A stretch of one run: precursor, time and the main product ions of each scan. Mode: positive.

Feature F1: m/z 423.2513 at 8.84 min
116.972:14 118.976:12 132.992:11 140.990:15 143.001:18 145.013:16 148.963:23 156.980:20 158.992:28 160.988:9 161.010:14 163.026:16 165.969:11 167.035:9 170.996:33 173.009:38 174.989:100 176.984:42 177.004:56 181.051:17 185.009:43 187.005:12 189.006:82 191.000:40 195.064:12 199.026:48 201.037:13 203.020:20 205.014:12 213.043:16 217.037:12 341.203:14 361.205:10 377.220:14 379.214:10 395.230:20

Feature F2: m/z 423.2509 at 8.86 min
116.982:15 130.997:15 140.981:8 145.015:9 148.960:9 149.012:12 153.021:9 156.978:23 157.016:15 158.994:17 161.010:12 163.023:17 167.042:10 170.994:31 171.033:19 173.005:29 174.987:53 175.026:10 176.983:29 177.001:24 181.051:27 185.010:21 187.010:14 189.005:100 190.007:8 191.015:23 195.068:14 203.018:23 213.041:21 217.036:10 225.090:9 342.202:10 359.204:11 379.217:8 395.234:21 396.226:10

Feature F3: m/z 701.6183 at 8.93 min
105.073:8 126.050:6 130.054:8 131.088:6 157.100:7 183.181:6 184.075:46 204.891:8 226.020:8 229.193:6 241.899:6 248.176:7 250.245:10 258.188:7 271.202:8 286.215:10 288.974:6 305.983:13 306.279:6 306.988:18 315.995:6 346.001:9 355.302:15 368.184:7 384.327:100 385.333:35 386.319:6 401.353:44 402.359:27 403.355:6 419.718:7 514.374:6 541.319:10 562.428:13 603.402:6 665.597:14

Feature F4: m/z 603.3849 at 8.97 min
104.113:9 124.993:4 132.059:3 137.085:3 143.011:2 146.985:3 163.115:2 164.084:3 165.094:7 178.206:2 181.012:10 184.073:100 185.062:3 187.109:2 190.160:3 199.021:37 200.026:4 201.020:3 229.048:4 233.006:3 248.005:3 248.208:3 258.107:5 283.289:2 320.269:3 383.226:3 383.786:2 407.379:2 423.385:3 430.383:5 431.371:3 499.296:3 529.359:3 543.341:9 588.432:8 603.394:4

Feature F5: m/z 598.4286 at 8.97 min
85.103:5 123.122:6 151.144:4 159.027:9 175.015:5 184.068:5 185.097:5 189.116:4 207.102:5 217.046:4 229.055:6 235.093:4 238.258:5 252.088:4 265.070:4 286.830:4 299.199:5 328.119:5 331.326:6 360.208:5 390.222:5 397.366:4 405.371:100 406.376:32 407.383:9 413.280:4 429.377:8 447.370:8 469.655:5 470.360:4 471.373:4 581.436:4

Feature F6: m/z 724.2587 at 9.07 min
101.071:3 186.075:3 264.265:4 359.046:2 667.203:6 669.203:3 683.232:100 684.235:37 685.234:43 686.235:10 687.231:3 701.240:3

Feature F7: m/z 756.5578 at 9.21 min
147.071:4 162.089:5 170.990:5 184.072:71 264.261:5 286.813:7 356.065:4 393.245:5 396.992:5 443.180:5 447.065:4 459.255:4 465.853:4 591.358:4 593.207:5 619.603:6 681.953:4 699.138:5 753.906:5 756.557:100

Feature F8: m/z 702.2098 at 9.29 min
159.114:5 165.094:6 167.053:33 184.071:43 223.062:58 224.062:13 225.043:38 226.043:7 250.255:8 262.254:5 266.995:6 268.998:6 281.050:17 285.007:38 286.005:8 287.006:10 297.074:12 299.061:62 300.064:29 301.059:14 303.021:12 341.016:12 355.067:100 356.070:40 357.066:19 358.069:8 359.030:57 360.024:13 361.025:13 371.101:20 372.100:15 373.080:17 429.090:33 431.082:15 445.122:5 446.110:6

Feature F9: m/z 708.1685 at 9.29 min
129.066:6 142.939:6 164.920:6 168.052:6 184.070:24 185.074:6 187.037:5 188.102:5 223.061:15 225.057:7 227.040:10 260.864:6 283.048:22 286.006:7 299.061:19 300.063:8 301.064:11 302.057:6 306.834:6 340.973:6 343.022:8 356.068:29 357.065:11 360.048:6 361.024:18 364.008:6 374.108:11 375.080:6 432.106:6 433.081:6 449.125:6 475.407:6 509.333:6 581.729:6 673.490:6 708.172:100

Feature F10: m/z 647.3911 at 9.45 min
101.066:5 119.051:5 121.103:5 131.084:4 133.972:4 142.945:5 184.072:7 192.070:5 313.120:4 369.343:5 383.369:5 423.244:4 426.262:5 454.309:4 603.195:4 647.391:100

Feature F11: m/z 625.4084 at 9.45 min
105.071:3 331.956:4 393.970:3 415.967:2 455.987:3 476.000:3 477.987:4 540.007:13 541.011:5 558.015:6 622.030:100 623.032:32

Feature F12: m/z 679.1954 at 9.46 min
142.937:100 143.042:6 144.929:8 144.990:5 148.092:6 160.953:10 161.148:6 164.924:6 178.105:6 182.938:8 190.103:8 239.059:5 246.012:6 250.253:9 264.845:33 266.791:6 279.153:7 285.816:5 320.229:6 322.238:5 372.356:7 395.327:6 435.980:6 439.186:6 601.483:9 601.596:7 676.552:8

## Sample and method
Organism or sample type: Mus musculus
MS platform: impact
Method: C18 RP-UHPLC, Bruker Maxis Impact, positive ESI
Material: caecum tissue
Extract: methanol-water (1:1)
Health: colorectal cancer
Title: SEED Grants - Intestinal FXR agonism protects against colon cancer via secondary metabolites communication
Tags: SEED Grants, Mouse, GNPS, Metabolomics
